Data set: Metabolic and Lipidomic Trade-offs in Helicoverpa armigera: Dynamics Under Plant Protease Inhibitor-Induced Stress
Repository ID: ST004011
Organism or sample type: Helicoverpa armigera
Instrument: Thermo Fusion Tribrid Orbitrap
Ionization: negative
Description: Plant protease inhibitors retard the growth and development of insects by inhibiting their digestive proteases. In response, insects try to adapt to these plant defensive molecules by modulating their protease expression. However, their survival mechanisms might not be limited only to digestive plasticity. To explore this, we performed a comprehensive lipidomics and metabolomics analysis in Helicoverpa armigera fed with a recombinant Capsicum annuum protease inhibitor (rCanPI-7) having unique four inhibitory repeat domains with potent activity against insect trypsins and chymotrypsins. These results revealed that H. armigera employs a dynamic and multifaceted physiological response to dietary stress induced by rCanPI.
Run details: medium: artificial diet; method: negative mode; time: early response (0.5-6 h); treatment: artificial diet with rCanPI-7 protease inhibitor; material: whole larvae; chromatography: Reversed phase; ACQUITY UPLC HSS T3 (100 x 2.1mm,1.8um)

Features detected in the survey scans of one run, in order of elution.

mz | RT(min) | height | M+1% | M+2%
748.3147 | 3.28 | 1.1e4 | - | -
651.3115 | 3.28 | 9.8e3 | - | -
780.2647 | 3.28 | 9.8e3 | - | -
1109.6044 | 3.28 | 9.7e3 | - | -
380.2810 | 3.30 | 2.2e4 | 26 | -
478.3329 | 3.30 | 2.0e4 | - | -
651.3249 | 3.30 | 1.4e4 | - | -
1171.6604 | 3.30 | 1.3e4 | - | -
1193.5760 | 3.30 | 1.2e4 | - | -
711.2694 | 3.30 | 1.0e4 | - | -
562.3676 | 3.32 | 1.9e4 | - | -
596.3580 | 3.32 | 1.1e4 | - | -
760.2407 | 3.32 | 9.7e3 | - | -
973.6283 | 3.33 | 9.0e4 | 50 | 18
979.5786 | 3.33 | 8.0e4 | - | -
1061.6804 | 3.33 | 7.2e4 | 57 | 22
696.3053 | 3.33 | 7.1e4 | 33 | -
590.3221 | 3.33 | 6.8e4 | 36 | -
619.3198 | 3.33 | 5.7e4 | 33 | -
862.5940 | 3.33 | 5.1e4 | 41 | -
478.3270 | 3.33 | 4.1e4 | 12 | -
479.3159 | 3.33 | 3.2e4 | - | -
650.3085 | 3.33 | 3.0e4 | - | -
567.3130 | 3.33 | 2.3e4 | 44 | -
931.5815 | 3.33 | 2.3e4 | 50 | -
601.3385 | 3.33 | 2.2e4 | - | -
604.3374 | 3.33 | 2.0e4 | 33 | -
618.3201 | 3.33 | 2.0e4 | - | -
626.4726 | 3.33 | 1.9e4 | - | -
576.2719 | 3.33 | 1.5e4 | - | -
574.3257 | 3.33 | 1.3e4 | - | -
681.3288 | 3.33 | 1.3e4 | - | -
615.3529 | 3.33 | 1.3e4 | - | -
1057.6024 | 3.33 | 1.2e4 | - | -
592.2752 | 3.33 | 1.1e4 | - | -
624.2239 | 3.33 | 1.1e4 | - | -
577.2108 | 3.33 | 1.1e4 | - | -
1078.6716 | 3.33 | 9.5e3 | - | -
786.4937 | 3.33 | 9.4e3 | 56 | -
1135.6183 | 3.36 | 6.5e4 | 53 | 21
608.2525 | 3.36 | 5.2e4 | - | -
566.3816 | 3.36 | 5.2e4 | - | -
578.2185 | 3.36 | 1.4e4 | - | -
566.4036 | 3.36 | 1.1e4 | - | -
566.2823 | 3.36 | 1.1e4 | - | -
281.2486 | 3.39 | 6.7e4 | - | -
479.2748 | 3.39 | 4.1e4 | - | -
1047.5659 | 3.39 | 3.1e4 | 59 | 15
583.3371 | 3.39 | 2.6e4 | - | -
475.2045 | 3.39 | 2.0e4 | - | -
562.2573 | 3.39 | 2.0e4 | - | -
442.2969 | 3.39 | 1.5e4 | 32 | -
1129.6013 | 3.39 | 1.3e4 | 61 | -
980.5820 | 3.42 | 3.9e4 | 36 | -
321.2107 | 3.42 | 1.4e4 | - | -
765.2955 | 3.45 | 1.6e4 | - | -
609.2558 | 3.45 | 1.4e4 | - | -
1059.6027 | 3.45 | 9.8e3 | - | -
478.2573 | 3.48 | 2.3e4 | - | -
1183.5405 | 3.48 | 1.1e4 | - | -
1197.5898 | 3.48 | 9.2e3 | - | -
889.6127 | 3.51 | 3.7e4 | - | -
1115.5533 | 3.51 | 1.8e4 | 59 | -
480.3079 | 3.54 | 3.9e4 | 39 | -
409.3203 | 3.54 | 2.0e4 | - | -
554.2307 | 3.54 | 1.5e4 | - | -
409.3281 | 3.54 | 1.3e4 | - | -
598.2547 | 3.54 | 1.2e4 | - | -
327.2542 | 3.54 | 1.2e4 | - | -
660.2624 | 3.54 | 1.1e4 | - | -
428.2837 | 3.54 | 9.8e3 | - | -
325.2749 | 3.57 | 6.4e4 | 22 | -
613.2697 | 3.57 | 4.7e4 | - | -
445.2839 | 3.57 | 3.3e4 | 23 | 29
998.6439 | 3.57 | 2.1e4 | - | -
819.6224 | 3.57 | 1.9e4 | 52 | -
488.3595 | 3.57 | 1.8e4 | - | -
521.3348 | 3.57 | 1.7e4 | - | -
282.2518 | 3.57 | 1.7e4 | - | -
494.2844 | 3.57 | 1.6e4 | - | -
607.2534 | 3.57 | 1.5e4 | - | -
698.2310 | 3.57 | 1.3e4 | - | -
472.3038 | 3.57 | 1.3e4 | - | -
749.2446 | 3.57 | 1.2e4 | - | -
535.2535 | 3.57 | 1.1e4 | - | -
888.6093 | 3.60 | 7.3e4 | - | -
676.2399 | 3.60 | 3.8e4 | 29 | -
910.5913 | 3.60 | 3.4e4 | 51 | -
681.2577 | 3.60 | 2.3e4 | - | -
1066.6307 | 3.60 | 2.1e4 | - | -
630.2434 | 3.60 | 1.9e4 | - | -
467.2657 | 3.60 | 1.8e4 | 34 | 27
978.5788 | 3.60 | 1.8e4 | - | -
539.2654 | 3.60 | 1.8e4 | - | -
563.2731 | 3.60 | 1.4e4 | - | -
1046.5665 | 3.60 | 1.3e4 | - | -
675.2406 | 3.60 | 1.3e4 | - | -
538.2499 | 3.60 | 1.2e4 | 33 | -
1134.6191 | 3.60 | 1.1e4 | - | -
930.6564 | 3.63 | 6.0e4 | 56 | 17
832.2800 | 3.63 | 2.9e4 | - | -
890.6160 | 3.63 | 1.4e4 | - | -
1125.5893 | 3.63 | 1.0e4 | 54 | -
762.2778 | 3.63 | 9.2e3 | - | -
342.2651 | 3.66 | 3.6e4 | 19 | -
473.2832 | 3.66 | 2.4e4 | 43 | -
566.3060 | 3.66 | 1.1e4 | - | -
537.3286 | 3.69 | 3.3e4 | 40 | -
744.2275 | 3.69 | 2.7e4 | - | -
486.1050 | 3.69 | 1.5e4 | - | -
478.2623 | 3.69 | 1.2e4 | - | -
536.2529 | 3.72 | 4.4e4 | 25 | -
692.2929 | 3.72 | 2.8e4 | - | -
828.2679 | 3.72 | 1.3e4 | - | -
728.3371 | 3.72 | 1.1e4 | - | -
838.2965 | 3.75 | 5.3e4 | 40 | -
504.3097 | 3.75 | 3.4e4 | 21 | -
714.4719 | 3.75 | 2.3e4 | 50 | -
672.2277 | 3.75 | 2.2e4 | - | -
900.2671 | 3.75 | 2.1e4 | 40 | -
660.3501 | 3.75 | 2.0e4 | 24 | -
760.2807 | 3.75 | 1.7e4 | 41 | -
625.3358 | 3.75 | 1.7e4 | 42 | -
880.2026 | 3.75 | 1.5e4 | - | -
968.2547 | 3.75 | 1.2e4 | - | -
581.3154 | 3.75 | 1.1e4 | - | -
395.2437 | 3.78 | 4.5e4 | - | -
812.2149 | 3.78 | 2.3e4 | 38 | -
364.2623 | 3.78 | 1.4e4 | - | -
896.2550 | 3.78 | 1.1e4 | - | -
745.2307 | 3.78 | 9.8e3 | - | -
368.2805 | 3.81 | 9.0e4 | 22 | -
750.2442 | 3.81 | 6.9e4 | 34 | 11
818.2318 | 3.81 | 4.7e4 | 27 | 11
906.2840 | 3.81 | 4.0e4 | 30 | -
683.2600 | 3.81 | 3.4e4 | 27 | -
604.2402 | 3.81 | 2.9e4 | 29 | -
717.4222 | 3.81 | 2.6e4 | 59 | -
974.2711 | 3.81 | 2.1e4 | 36 | -
707.3933 | 3.81 | 2.0e4 | 41 | 33
374.2911 | 3.81 | 2.0e4 | - | -
740.2154 | 3.81 | 1.5e4 | - | -
671.4169 | 3.81 | 1.4e4 | - | -
948.1894 | 3.81 | 1.4e4 | - | -
1022.1938 | 3.81 | 1.2e4 | - | -
766.2180 | 3.81 | 9.6e3 | - | -
358.2517 | 3.84 | 8.5e4 | 20 | 30
886.2192 | 3.84 | 2.6e4 | 31 | -
426.1716 | 3.84 | 1.6e4 | - | -
758.3087 | 3.84 | 9.3e3 | - | -
599.3204 | 3.86 | 9.2e4 | 34 | 7
442.1664 | 3.86 | 3.3e4 | 18 | -
622.3333 | 3.86 | 2.4e4 | - | -
397.1687 | 3.86 | 2.1e4 | - | -
690.3214 | 3.86 | 1.4e4 | - | -
808.2031 | 3.86 | 1.3e4 | - | -
398.1768 | 3.86 | 1.2e4 | - | -
396.2473 | 3.86 | 1.1e4 | - | -
385.2707 | 3.89 | 9.4e3 | - | -
329.0468 | 3.92 | 2.4e4 | - | -
401.0863 | 3.92 | 2.1e4 | - | -
954.2064 | 3.92 | 1.4e4 | 43 | -
257.2122 | 3.92 | 1.1e4 | - | -
437.0630 | 3.92 | 1.0e4 | - | -
350.2699 | 3.95 | 2.6e4 | 28 | -
337.1995 | 3.95 | 2.3e4 | 21 | -
479.2474 | 3.95 | 1.8e4 | - | -
1016.1766 | 3.95 | 1.1e4 | - | -
569.2964 | 3.95 | 9.8e3 | - | -
876.1902 | 3.95 | 9.6e3 | - | -
524.2996 | 3.98 | 2.1e4 | 28 | -
429.2855 | 4.01 | 1.1e4 | - | -
553.3150 | 4.04 | 4.3e4 | 29 | 33
495.2879 | 4.04 | 1.5e4 | 39 | -
580.3349 | 4.04 | 1.2e4 | - | -
631.3311 | 4.07 | 3.9e4 | 39 | -
707.4376 | 4.07 | 1.9e4 | 45 | -
268.7790 | 4.07 | 1.4e4 | - | -
699.3186 | 4.07 | 1.3e4 | 32 | -
310.7463 | 4.07 | 1.0e4 | - | -
581.3695 | 4.10 | 5.0e4 | 35 | -
397.3070 | 4.10 | 2.6e4 | 22 | -
463.2915 | 4.16 | 1.3e4 | - | -
627.4845 | 4.18 | 2.0e4 | 36 | -
394.8907 | 4.21 | 3.9e4 | - | -
362.7142 | 4.21 | 2.1e4 | - | -
580.3620 | 4.21 | 1.8e4 | - | -
372.9012 | 4.21 | 1.1e4 | - | -
270.7790 | 4.21 | 1.1e4 | - | -
466.2938 | 4.23 | 4.6e4 | 26 | -
226.9657 | 4.23 | 1.0e4 | - | -
360.7145 | 4.28 | 2.4e4 | - | -
492.3095 | 4.28 | 2.4e4 | 21 | -
596.3342 | 4.31 | 1.6e4 | 30 | -
839.5600 | 4.31 | 1.2e4 | - | -
595.3197 | 4.31 | 9.6e3 | - | -
498.1924 | 4.34 | 6.4e4 | 25 | -
452.1871 | 4.34 | 3.8e4 | - | -
312.2543 | 4.34 | 2.7e4 | - | -
541.2046 | 4.34 | 2.3e4 | 31 | 65
488.1634 | 4.34 | 2.2e4 | 26 | -
465.3069 | 4.34 | 2.0e4 | - | -
384.8842 | 4.34 | 1.1e4 | - | -
462.2990 | 4.37 | 4.5e4 | 26 | -
436.1921 | 4.37 | 4.4e4 | 26 | -
453.1955 | 4.37 | 3.6e4 | 24 | -
260.8736 | 4.37 | 3.3e4 | - | -
473.2825 | 4.37 | 3.2e4 | 34 | -
576.8639 | 4.37 | 2.5e4 | - | -
566.1796 | 4.37 | 2.2e4 | 29 | -
443.3014 | 4.37 | 9.4e3 | - | -
644.8515 | 4.40 | 2.3e4 | - | -
440.8888 | 4.40 | 2.0e4 | - | -
712.8390 | 4.43 | 1.9e4 | - | -
548.7884 | 4.43 | 1.0e4 | - | -
471.3478 | 4.45 | 8.1e4 | 30 | -
464.3144 | 4.45 | 2.0e4 | - | -
780.8261 | 4.45 | 1.3e4 | - | -
301.2172 | 4.48 | 2.6e4 | 20 | -
410.2732 | 4.48 | 2.1e4 | - | -
776.8145 | 4.48 | 1.8e4 | - | -
666.8416 | 4.50 | 2.3e4 | - | -
708.8270 | 4.53 | 2.3e4 | - | -
600.8532 | 4.53 | 1.1e4 | - | -
452.8716 | 4.53 | 1.0e4 | - | -
489.3068 | 4.56 | 2.5e4 | 36 | -
384.8621 | 4.56 | 1.1e4 | - | -
341.2695 | 4.56 | 1.1e4 | - | -
773.4482 | 4.58 | 2.7e4 | 59 | -
727.4426 | 4.58 | 1.2e4 | - | -
530.8664 | 4.63 | 2.8e4 | - | -
462.8788 | 4.63 | 2.6e4 | - | -
508.8762 | 4.63 | 2.4e4 | - | -
436.8769 | 4.65 | 2.9e4 | - | -
370.8865 | 4.65 | 1.0e4 | - | -
690.4717 | 4.65 | 9.8e3 | 45 | -
713.3543 | 4.65 | 9.3e3 | - | -
717.5063 | 4.65 | 9.2e3 | - | -
422.1401 | 4.68 | 7.5e4 | 19 | -
447.3071 | 4.68 | 3.8e4 | 26 | -
378.1505 | 4.68 | 2.6e4 | - | -
377.1423 | 4.70 | 8.0e4 | 10 | -
277.2171 | 4.70 | 7.6e4 | 16 | -
406.1451 | 4.70 | 2.9e4 | 25 | -
890.5399 | 4.70 | 1.8e4 | 55 | -
393.1374 | 4.70 | 9.8e3 | - | -
338.2699 | 4.73 | 6.7e4 | 23 | -
344.2804 | 4.73 | 1.3e4 | - | -
609.4008 | 4.73 | 9.3e3 | - | -
689.3153 | 4.76 | 3.6e4 | 49 | -
334.2517 | 4.76 | 2.7e4 | - | -
872.5295 | 4.76 | 1.6e4 | 63 | -
858.5505 | 4.79 | 6.9e4 | 54 | -
638.3182 | 4.79 | 3.4e4 | 37 | -
735.3056 | 4.79 | 1.6e4 | 41 | -
874.5452 | 4.82 | 3.6e4 | 61 | -
840.3116 | 4.82 | 2.7e4 | 42 | -
976.2866 | 4.82 | 1.8e4 | 33 | -
854.5191 | 4.82 | 1.8e4 | 53 | -
626.3206 | 4.82 | 1.5e4 | - | -
694.3082 | 4.82 | 1.4e4 | - | -
762.2960 | 4.82 | 1.2e4 | - | -
898.2702 | 4.82 | 1.0e4 | - | -
340.2854 | 4.82 | 1.0e4 | - | -
766.3074 | 4.82 | 9.9e3 | - | -
704.3368 | 4.85 | 7.5e4 | 38 | -
772.3244 | 4.85 | 5.3e4 | 34 | -
908.2990 | 4.85 | 2.7e4 | 29 | -
326.2700 | 4.85 | 1.5e4 | - | -
1044.2739 | 4.85 | 1.1e4 | - | -
830.2831 | 4.85 | 1.1e4 | - | -
769.4146 | 4.88 | 8.3e4 | 51 | 12
856.5347 | 4.88 | 4.3e4 | 54 | -
558.3334 | 4.88 | 1.7e4 | - | -
475.1900 | 4.88 | 1.4e4 | - | -
723.4091 | 4.88 | 1.3e4 | - | -
786.4930 | 4.88 | 1.2e4 | - | -
745.4531 | 4.88 | 1.0e4 | 56 | -
837.4020 | 4.88 | 9.8e3 | - | -
631.4007 | 4.88 | 9.6e3 | - | -
407.2026 | 4.91 | 1.5e4 | - | -
437.2577 | 4.91 | 1.4e4 | - | -
543.1775 | 4.91 | 1.4e4 | - | -
471.2421 | 4.93 | 8.6e4 | 32 | -
719.5220 | 4.93 | 3.9e4 | 51 | -
783.3340 | 4.93 | 3.2e4 | 53 | -
740.4382 | 4.93 | 2.7e4 | 50 | -
770.4982 | 4.93 | 2.2e4 | 49 | -
716.4875 | 4.93 | 1.6e4 | 52 | -
768.4823 | 4.93 | 1.4e4 | 47 | -
438.8738 | 4.93 | 1.2e4 | - | -
591.3178 | 4.93 | 1.1e4 | - | -
428.9614 | 4.93 | 1.0e4 | - | -
339.2150 | 4.96 | 4.2e4 | 17 | -
559.3419 | 4.96 | 1.4e4 | - | -
300.9020 | 4.96 | 1.2e4 | - | -
299.2226 | 4.96 | 1.2e4 | - | -
698.2867 | 4.99 | 5.2e4 | 38 | -
671.2678 | 4.99 | 4.9e4 | 41 | 28
339.2327 | 4.99 | 3.8e4 | 23 | -
283.2641 | 4.99 | 3.5e4 | - | -
763.2035 | 4.99 | 2.4e4 | 31 | -
540.3519 | 4.99 | 2.3e4 | 32 | -
447.2965 | 4.99 | 1.9e4 | - | -
788.5094 | 4.99 | 1.6e4 | - | -
326.9032 | 4.99 | 1.6e4 | - | -
327.2903 | 4.99 | 1.4e4 | - | -
793.2794 | 4.99 | 1.4e4 | - | -
653.4268 | 4.99 | 1.3e4 | - | -
479.3102 | 4.99 | 1.2e4 | - | -
775.3055 | 4.99 | 1.2e4 | - | -
744.3142 | 4.99 | 1.1e4 | - | -
949.6045 | 4.99 | 9.9e3 | - | -
346.1007 | 4.99 | 9.2e3 | - | -
426.3588 | 4.99 | 9.2e3 | - | -
439.2831 | 5.02 | 8.1e4 | 23 | 29
372.1244 | 5.02 | 7.4e4 | 15 | -
554.3280 | 5.02 | 6.3e4 | 41 | -
328.1348 | 5.02 | 4.7e4 | 13 | -
623.4533 | 5.02 | 3.4e4 | 43 | -
563.2894 | 5.02 | 2.2e4 | - | -
434.3042 | 5.02 | 1.9e4 | - | -
538.3331 | 5.02 | 1.8e4 | 42 | -
608.3393 | 5.02 | 1.7e4 | - | -
304.9138 | 5.02 | 1.5e4 | - | -
466.3022 | 5.02 | 1.5e4 | - | -
328.1269 | 5.02 | 1.4e4 | - | -
676.3269 | 5.02 | 1.4e4 | - | -
464.8783 | 5.02 | 1.4e4 | - | -
509.3306 | 5.02 | 1.1e4 | - | -
353.1299 | 5.05 | 1.8e4 | - | -
343.1216 | 5.05 | 1.7e4 | - | -
325.1324 | 5.05 | 1.2e4 | - | -
448.8595 | 5.05 | 1.1e4 | - | -
446.2887 | 5.05 | 1.1e4 | - | -
329.2696 | 5.05 | 9.2e3 | - | -
356.1295 | 5.08 | 3.9e4 | - | -
481.2994 | 5.08 | 1.9e4 | - | -
364.8775 | 5.08 | 1.3e4 | - | -
662.3654 | 5.08 | 9.7e3 | - | -
433.3322 | 5.08 | 9.6e3 | - | -
594.3778 | 5.11 | 6.0e4 | 45 | -
565.2453 | 5.11 | 1.5e4 | - | -
502.8496 | 5.11 | 1.2e4 | - | -
370.2961 | 5.14 | 3.9e4 | 26 | -
360.2674 | 5.14 | 3.3e4 | 22 | 40
368.8894 | 5.14 | 2.8e4 | - | -
481.2628 | 5.14 | 2.2e4 | - | -
375.2670 | 5.14 | 1.1e4 | - | -
721.5382 | 5.17 | 1.6e4 | 40 | -
956.2221 | 5.17 | 1.0e4 | - | -
616.2844 | 5.20 | 4.9e4 | 33 | -
772.3244 | 5.20 | 4.1e4 | - | -
684.2720 | 5.20 | 4.0e4 | 36 | -
908.2992 | 5.20 | 2.3e4 | - | -
888.2344 | 5.20 | 2.0e4 | - | -
349.2418 | 5.20 | 1.5e4 | - | -
626.3208 | 5.20 | 1.0e4 | - | -
636.3495 | 5.23 | 9.2e4 | 30 | 7
548.2970 | 5.23 | 7.8e4 | 30 | -
704.3371 | 5.23 | 5.9e4 | 40 | -
840.3117 | 5.23 | 3.3e4 | 39 | -
752.2595 | 5.23 | 3.0e4 | 30 | -
820.2469 | 5.23 | 2.3e4 | - | -
976.2863 | 5.23 | 1.8e4 | - | -
352.2855 | 5.23 | 1.7e4 | - | -
538.2682 | 5.23 | 1.4e4 | - | -
429.3009 | 5.23 | 1.3e4 | - | -
558.3334 | 5.23 | 1.3e4 | - | -
830.2828 | 5.23 | 1.1e4 | - | -
762.2959 | 5.23 | 9.7e3 | - | -
691.3678 | 5.26 | 5.2e4 | 35 | -
640.3704 | 5.26 | 4.0e4 | 37 | -
298.2467 | 5.26 | 3.3e4 | - | -
759.3551 | 5.26 | 1.7e4 | 51 | -
737.3575 | 5.26 | 1.3e4 | - | -
1044.2741 | 5.26 | 1.0e4 | - | -
674.2433 | 5.26 | 1.0e4 | - | -
1024.2090 | 5.26 | 9.7e3 | - | -
426.3014 | 5.29 | 4.6e4 | 31 | -
474.1924 | 5.29 | 2.6e4 | - | -
773.3280 | 5.29 | 1.7e4 | - | -
412.1921 | 5.32 | 2.0e4 | - | -
521.3401 | 5.32 | 1.2e4 | - | -
539.3524 | 5.35 | 4.5e4 | - | -
608.4616 | 5.35 | 3.9e4 | - | -
667.2650 | 5.35 | 2.8e4 | 26 | -
428.1870 | 5.35 | 1.5e4 | - | -
602.3483 | 5.38 | 5.1e4 | 32 | -
634.8905 | 5.38 | 1.2e4 | - | -
653.3457 | 5.38 | 1.2e4 | - | -
415.3218 | 5.38 | 1.1e4 | - | -
504.8644 | 5.41 | 3.4e4 | - | -
508.3408 | 5.41 | 2.9e4 | 32 | -
353.1425 | 5.41 | 2.6e4 | - | -
469.9128 | 5.41 | 2.4e4 | - | -
463.8959 | 5.41 | 9.6e3 | - | -
506.3251 | 5.44 | 4.8e4 | 29 | -
640.8395 | 5.44 | 2.7e4 | - | -
432.8651 | 5.44 | 1.7e4 | - | -
